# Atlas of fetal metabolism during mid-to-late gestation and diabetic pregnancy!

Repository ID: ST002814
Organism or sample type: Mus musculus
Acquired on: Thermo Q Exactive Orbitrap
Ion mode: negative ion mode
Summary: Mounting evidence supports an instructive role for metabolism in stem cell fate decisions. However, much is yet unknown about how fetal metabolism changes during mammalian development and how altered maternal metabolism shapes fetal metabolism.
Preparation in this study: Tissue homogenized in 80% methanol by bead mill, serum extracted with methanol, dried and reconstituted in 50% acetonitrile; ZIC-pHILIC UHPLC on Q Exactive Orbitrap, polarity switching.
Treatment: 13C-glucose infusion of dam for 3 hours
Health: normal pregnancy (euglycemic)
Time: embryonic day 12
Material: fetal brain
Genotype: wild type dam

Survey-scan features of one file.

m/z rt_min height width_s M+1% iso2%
149.022 1.72 8.5e4 34 - -
163.111 1.76 2.2e5 17 - -
330.263 1.76 2.1e5 14 - -
187.132 1.76 1.5e5 20 - -
362.209 1.76 1.5e5 17 - -
322.200 1.76 1.4e5 17 - -
468.236 1.76 1.3e5 34 - -
323.232 1.76 1.2e5 14 - -
151.038 1.76 8.6e4 29 - -
185.117 1.81 2.4e5 26 - -
480.307 1.81 2.3e5 26 - -
327.136 1.81 2.3e5 12 - -
482.753 1.81 2.3e5 34 - -
307.210 1.81 2.2e5 20 - -
184.133 1.81 2.1e5 26 - -
285.205 1.81 2.0e5 17 - -
580.321 1.81 2.0e5 17 - -
415.138 1.81 1.7e5 26 - -
436.281 1.81 1.6e5 26 - -
357.238 1.81 1.6e5 14 - -
554.306 1.81 1.6e5 17 - -
213.111 1.81 1.4e5 29 - -
200.091 1.81 1.2e5 20 - -
433.148 1.81 1.1e5 14 - -
806.586 1.81 7.9e4 23 - -
253.070 1.86 2.1e5 17 - -
224.128 1.86 2.0e5 23 - -
208.133 1.86 1.8e5 20 - -
173.117 1.86 1.8e5 20 - -
99.043 1.86 1.7e5 23 - -
201.111 1.86 1.6e5 17 - -
528.290 1.86 1.4e5 12 - -
168.101 1.86 1.2e5 12 - -
198.148 1.86 1.0e5 17 - -
255.134 1.86 1.0e5 14 - -
358.222 1.86 7.8e4 12 - -
894.581 1.86 7.8e4 23 - -
156.101 1.91 2.1e5 28 - -
145.085 1.91 2.1e5 11 - -
344.242 1.91 2.0e5 17 - -
313.117 1.91 1.8e5 11 - -
604.322 1.91 1.6e5 29 - -
264.099 1.91 1.4e5 14 - -
136.039 1.91 1.3e5 11 - -
145.121 1.91 1.3e5 20 - -
155.070 1.91 1.2e5 23 - -
226.143 1.91 1.2e5 20 - -
243.122 1.91 7.3e4 23 - -
189.111 1.95 2.4e5 14 - -
599.310 1.95 2.3e5 11 - -
185.080 1.95 2.1e5 14 - -
288.180 1.95 1.9e5 11 - -
175.096 1.95 1.7e5 11 - -
278.105 1.95 1.6e5 8 - -
181.990 1.95 1.4e5 14 - -
183.101 1.95 1.3e5 17 - -
185.026 1.95 1.2e5 8 - -
197.080 1.95 9.8e4 11 - -
182.954 1.95 7.7e4 42 - -
113.059 2.00 2.3e5 11 - -
241.143 2.00 2.1e5 11 - -
173.080 2.00 2.0e5 17 - -
205.106 2.00 1.9e5 11 - -
214.143 2.00 1.8e5 20 - -
212.127 2.00 1.7e5 26 - -
152.070 2.00 1.3e5 20 - -
235.121 2.00 1.1e5 8 - -
213.075 2.00 7.9e4 20 - -
215.091 2.00 7.3e4 14 - -
157.049 2.00 6.7e4 360 - -
188.091 2.09 2.1e5 43 - -
116.927 2.09 1.0e5 12 - -
97.028 2.09 4.6e4 34 - -
246.133 2.14 5.8e4 37 - -
103.075 2.14 4.7e4 28 - -
310.128 2.14 4.6e4 40 - -
206.021 2.20 1.4e5 22 - -
665.298 2.20 1.4e5 22 - -
242.006 2.20 1.3e5 19 - -
214.986 2.20 1.2e5 15 - -
189.029 2.20 6.8e4 22 - -
139.005 2.20 5.6e4 46 - -
216.984 2.20 3.9e4 12 - -
206.138 2.25 7.6e4 37 - -
149.026 2.25 4.5e4 37 - -
171.112 2.25 4.5e4 25 - -
121.020 2.30 1.3e5 37 - -
237.090 2.30 1.1e5 73 - -
192.989 2.30 5.9e4 19 - -
126.054 2.30 3.0e4 47 - -
108.020 2.30 2.9e4 31 - -
99.043 2.35 1.2e5 44 - -
296.080 2.35 1.2e5 31 - -
99.007 2.35 5.2e4 69 - -
173.034 2.35 4.4e4 41 - -
121.045 2.41 2.3e5 28 - -
176.037 2.41 1.8e5 44 - -
121.038 2.41 1.6e5 41 - -
121.016 2.41 1.4e5 28 - -
115.002 2.41 7.6e4 13 - -
93.033 2.41 7.2e4 56 - -
182.936 2.41 6.2e4 59 - -
361.044 2.41 5.6e4 50 - -
797.556 2.41 3.1e4 31 - -
182.988 2.46 5.8e4 22 - -
183.064 2.46 5.6e4 22 - -
277.058 2.46 2.7e4 16 - -
224.081 2.46 2.5e4 257 - -
186.075 2.46 2.5e4 63 - -
125.034 2.51 2.4e5 35 17 -
121.009 2.51 2.1e5 12 - -
123.900 2.51 2.0e5 31 - -
114.935 2.51 2.0e5 25 - -
170.995 2.51 1.9e5 151 - -
242.981 2.51 1.6e5 38 - -
132.866 2.51 1.5e5 22 - -
105.934 2.51 1.2e5 31 - -
116.933 2.51 9.4e4 22 - -
241.081 2.51 8.1e4 31 - -
125.898 2.51 7.4e4 28 - -
134.863 2.51 7.1e4 22 - -
107.933 2.51 4.9e4 28 - -
146.026 2.51 4.7e4 34 - -
196.865 2.51 4.7e4 13 - -
136.861 2.51 4.7e4 15 - -
205.831 2.51 4.1e4 15 - -
182.897 2.51 4.0e4 37 - -
214.831 2.51 3.8e4 15 - -
156.995 2.51 3.5e4 22 - -
203.833 2.51 2.8e4 22 - -
213.184 2.51 2.7e4 66 - -
231.133 2.51 2.4e4 37 - -
127.013 2.51 1.9e4 47 - -
132.927 2.56 1.2e5 25 - -
134.864 2.56 4.4e4 22 - -
125.897 2.56 3.8e4 38 - -
127.896 2.56 3.0e4 22 - -
127.049 2.56 2.2e4 53 - -
130.013 2.56 2.1e4 25 - -
197.021 2.61 4.4e4 28 - -
93.016 2.61 3.3e4 300 - -
210.006 2.61 2.9e4 25 - -
634.317 2.61 2.7e4 34 - -
196.007 2.61 2.6e4 25 - -
257.076 2.61 2.1e4 22 - -
304.077 2.61 1.9e4 22 - -
163.013 2.61 1.7e4 16 - -
121.064 2.66 2.3e5 34 - -
192.032 2.66 6.9e4 35 - -
232.117 2.66 6.5e4 47 - -
188.055 2.66 4.6e4 91 - -
190.016 2.66 3.7e4 35 - -
236.172 2.66 1.9e4 167 - -
185.117 2.66 1.8e4 16 - -
151.049 2.71 1.1e5 25 - -
138.054 2.71 8.4e4 44 - -
144.065 2.71 6.5e4 50 - -
211.036 2.71 3.1e4 38 - -
146.924 2.71 2.1e4 19 - -
177.021 2.77 9.8e4 34 - -
137.034 2.77 7.3e4 38 - -
184.966 2.77 5.3e4 75 - -
195.014 2.77 4.3e4 31 - -
151.005 2.77 4.3e4 31 - -
145.024 2.77 3.9e4 31 - -
188.001 2.77 3.7e4 16 - -
161.080 2.77 2.8e4 47 - -
119.023 2.77 2.2e4 28 - -
85.028 2.82 2.4e5 47 - -
106.942 2.82 5.0e4 28 - -
136.013 2.82 4.9e4 25 - -
116.958 2.82 4.4e4 269 - -
103.918 2.82 3.9e4 44 - -
290.028 2.82 3.8e4 105 - -
113.034 2.82 3.5e4 47 - -
153.980 2.82 2.7e4 31 - -
187.107 2.82 2.2e4 60 - -
199.016 2.82 2.0e4 13 - -
204.912 2.82 1.8e4 44 - -
172.096 2.87 1.6e5 54 11 -
199.059 2.87 6.4e4 22 - -
155.069 2.87 5.0e4 22 - -
167.052 2.87 2.5e4 202 - -
210.043 2.87 1.8e4 16 - -
298.131 2.87 1.7e4 32 - -
376.120 2.87 1.7e4 38 - -
160.096 2.93 5.6e4 54 - -
284.087 2.93 1.4e4 25 - -
136.997 2.98 1.0e5 22 - -
158.044 2.98 6.8e4 48 - -
119.070 2.98 5.1e4 28 - -
186.148 2.98 5.1e4 51 - -
292.139 2.98 5.1e4 82 - -
445.076 2.98 3.3e4 25 - -
135.986 2.98 2.6e4 25 - -
168.998 2.98 2.3e4 28 - -
100.039 2.98 2.0e4 76 - -
152.045 2.98 1.8e4 25 - -
224.066 2.98 1.8e4 41 - -
197.962 2.98 1.8e4 16 - -
228.930 2.98 1.6e4 48 - -
168.065 2.98 1.5e4 31 - -
193.106 2.98 1.4e4 73 - -
100.021 2.98 1.4e4 41 - -
227.066 3.03 1.6e5 32 22 14
223.074 3.03 4.8e4 47 - -
290.061 3.03 4.0e4 35 - -
704.389 3.03 3.7e4 32 40 -
255.087 3.03 3.3e4 44 - -
263.043 3.03 3.2e4 28 - -
397.170 3.03 2.7e4 28 - -
362.064 3.03 1.5e4 25 - -
281.088 3.03 1.4e4 25 - -
446.175 3.08 1.3e5 28 34 15
254.079 3.08 3.9e4 41 - -
182.929 3.08 2.7e4 101 - -
162.066 3.08 2.5e4 92 - -
353.100 3.08 2.5e4 29 - -
182.973 3.08 2.5e4 76 - -
213.010 3.08 2.2e4 32 - -
201.086 3.08 2.2e4 48 - -
294.145 3.08 2.0e4 44 - -
140.976 3.08 2.0e4 89 - -
232.145 3.08 2.0e4 38 - -
136.039 3.08 1.8e4 41 - -
151.015 3.08 1.7e4 44 - -
142.085 3.08 1.7e4 57 - -
162.021 3.08 1.6e4 19 - -
173.116 3.08 1.4e4 32 - -
191.091 3.08 1.4e4 19 - -
281.097 3.14 1.6e5 50 - -
436.112 3.14 8.1e4 38 - -
186.039 3.14 6.1e4 35 - -
89.050 3.14 3.3e4 47 - -
438.109 3.14 2.9e4 35 - -
243.133 3.14 2.9e4 123 - -
207.064 3.14 2.7e4 29 - -
136.989 3.14 2.4e4 44 - -
149.045 3.14 2.0e4 32 - -
249.048 3.14 1.7e4 25 - -
314.134 3.14 1.7e4 32 - -
438.215 3.19 1.1e5 35 21 -
163.070 3.19 9.0e4 41 - -
259.013 3.19 5.2e4 51 - -
262.066 3.19 4.9e4 44 - -
218.138 3.19 3.9e4 25 - -
112.039 3.19 3.0e4 146 - -
182.044 3.19 2.9e4 35 - -
482.753 3.19 2.0e4 32 - -
218.088 3.19 1.8e4 35 - -
194.048 3.19 1.7e4 47 - -
182.954 3.24 7.3e4 75 - -
179.033 3.24 6.9e4 38 - -
132.011 3.24 6.0e4 38 - -
218.093 3.24 3.6e4 50 - -
451.170 3.24 3.2e4 38 - -
111.007 3.24 3.2e4 57 - -
139.013 3.24 2.6e4 32 - -
252.086 3.24 2.4e4 47 - -
154.013 3.24 2.4e4 29 - -
219.099 3.24 2.3e4 41 - -
136.006 3.24 2.1e4 25 - -
107.048 3.24 1.6e4 44 - -
239.015 3.24 1.5e4 16 - -
225.086 3.24 1.3e4 38 - -
256.076 3.24 1.3e4 25 - -
71.048 3.24 1.2e4 16 - -
163.016 3.29 1.1e5 32 - -
429.188 3.29 8.5e4 44 20 -
462.189 3.29 6.9e4 79 - -
322.075 3.29 6.3e4 50 - -
215.066 3.29 4.6e4 44 - -
146.080 3.29 4.2e4 47 - -
166.060 3.29 2.0e4 44 - -
151.011 3.29 1.4e4 16 - -
138.986 3.29 1.3e4 35 - -
90.017 3.35 2.1e5 35 - -
240.084 3.35 2.0e5 44 9 -
392.066 3.35 6.7e4 32 - -
212.001 3.35 6.2e4 22 - -
218.091 3.35 5.2e4 50 - -
266.088 3.35 3.6e4 38 - -
200.001 3.35 3.5e4 29 - -
208.027 3.35 2.8e4 35 - -
121.039 3.35 2.5e4 25 - -
184.951 3.35 2.4e4 79 - -
459.193 3.35 2.3e4 35 - -
445.197 3.35 2.2e4 29 - -
86.023 3.35 2.1e4 241 - -
218.116 3.35 2.0e4 25 - -
344.144 3.35 1.8e4 57 - -
282.101 3.35 1.5e4 35 - -
237.133 3.35 1.3e4 25 - -
159.101 3.35 1.2e4 32 - -
195.031 3.35 1.2e4 13 - -
182.935 3.40 6.6e4 99 - -
218.065 3.40 4.4e4 35 - -
137.939 3.40 4.3e4 259 - -
400.052 3.40 4.1e4 47 - -
456.232 3.40 3.4e4 41 - -
256.058 3.40 2.0e4 47 - -
182.943 3.40 1.8e4 22 - -
321.079 3.40 1.8e4 44 - -
601.324 3.40 1.8e4 13 - -
207.086 3.40 1.7e4 28 - -
218.123 3.40 1.4e4 22 - -
218.077 3.40 1.4e4 22 - -
109.039 3.40 1.1e4 32 - -
182.954 3.45 7.6e4 108 - -
88.039 3.45 7.5e4 60 - -
144.028 3.45 6.8e4 45 - -
124.999 3.45 5.4e4 38 - -
180.040 3.45 5.3e4 45 - -
218.113 3.45 4.6e4 41 - -
221.028 3.45 3.8e4 38 - -
218.111 3.45 3.7e4 41 - -
220.934 3.45 1.9e4 92 - -
88.002 3.45 1.6e4 63 - -
184.968 3.45 1.6e4 32 - -
440.138 3.45 1.6e4 13 - -
180.032 3.51 3.8e4 67 - -
133.059 3.51 3.5e4 51 - -
176.000 3.51 1.5e4 22 - -
185.010 3.51 1.4e4 19 - -
242.102 3.51 1.2e4 28 - -
164.000 3.56 1.0e5 32 - -
215.127 3.56 5.4e4 63 - -
256.092 3.56 3.0e4 35 - -
394.090 3.56 3.0e4 22 - -
407.013 3.56 2.8e4 16 - -
165.054 3.56 2.4e4 41 - -
430.094 3.56 2.3e4 22 - -
106.039 3.56 1.9e4 50 - -
177.075 3.56 1.7e4 70 - -
434.140 3.56 1.4e4 28 - -
130.021 3.56 1.3e4 16 - -
185.027 3.56 1.2e4 19 - -
379.013 3.61 2.4e5 19 13 -
190.070 3.61 1.8e5 48 - -
71.012 3.61 1.4e5 64 - -
408.112 3.61 1.0e5 29 - -
210.984 3.61 7.4e4 35 - -
400.089 3.61 6.5e4 38 - -
193.080 3.61 5.5e4 48 - -
236.055 3.61 4.5e4 19 - -
110.974 3.61 4.1e4 25 - -
166.040 3.61 3.5e4 28 - -
166.044 3.61 2.6e4 25 - -
370.953 3.61 2.5e4 32 - -
250.977 3.61 2.4e4 28 - -
184.987 3.61 2.2e4 88 - -
378.009 3.61 1.9e4 19 - -
400.995 3.61 1.9e4 12 - -
328.105 3.61 1.7e4 22 - -
138.999 3.61 1.7e4 19 - -
243.079 3.61 1.6e4 28 - -
107.059 3.61 1.6e4 25 - -
254.069 3.61 9.7e3 32 - -
187.998 3.66 8.0e4 41 - -
170.019 3.66 3.0e4 41 - -
422.071 3.66 2.2e4 35 - -
371.036 3.66 1.9e4 16 - -
306.025 3.66 1.8e4 16 - -
221.180 3.66 1.3e4 35 - -
251.164 3.66 1.3e4 29 - -
142.049 3.71 1.5e5 51 - -
181.025 3.71 6.3e4 54 - -
377.104 3.71 5.4e4 41 - -
100.002 3.71 5.0e4 28 - -
147.064 3.71 4.6e4 101 - -
72.991 3.71 3.9e4 41 - -
179.010 3.71 3.6e4 41 - -
167.016 3.71 3.3e4 45 - -
216.086 3.71 2.9e4 54 - -
227.991 3.71 2.0e4 25 - -
103.042 3.71 1.5e4 50 - -
355.059 3.71 1.4e4 19 - -
178.992 3.71 1.4e4 19 - -
144.101 3.71 1.2e4 16 - -
198.952 3.77 4.3e4 121 - -
182.897 3.77 3.5e4 32 - -
165.992 3.77 3.4e4 41 - -
301.071 3.77 2.4e4 19 - -
373.052 3.77 2.3e4 25 - -
184.932 3.77 2.2e4 288 - -
166.022 3.77 2.1e4 54 - -
184.953 3.77 1.9e4 19 - -
190.016 3.77 1.4e4 19 - -
326.123 3.77 1.2e4 19 - -
112.050 3.82 2.3e5 38 - -
298.104 3.82 1.3e5 51 - -
79.955 3.82 7.1e4 32 - -
379.170 3.82 4.6e4 25 - -
122.023 3.82 2.7e4 66 - -
120.011 3.82 2.6e4 13 - -
402.151 3.82 1.9e4 25 - -
183.041 3.88 1.9e5 41 - -
89.000 3.88 8.3e4 13 - -
150.021 3.88 7.6e4 25 - -
339.981 3.88 5.8e4 35 - -
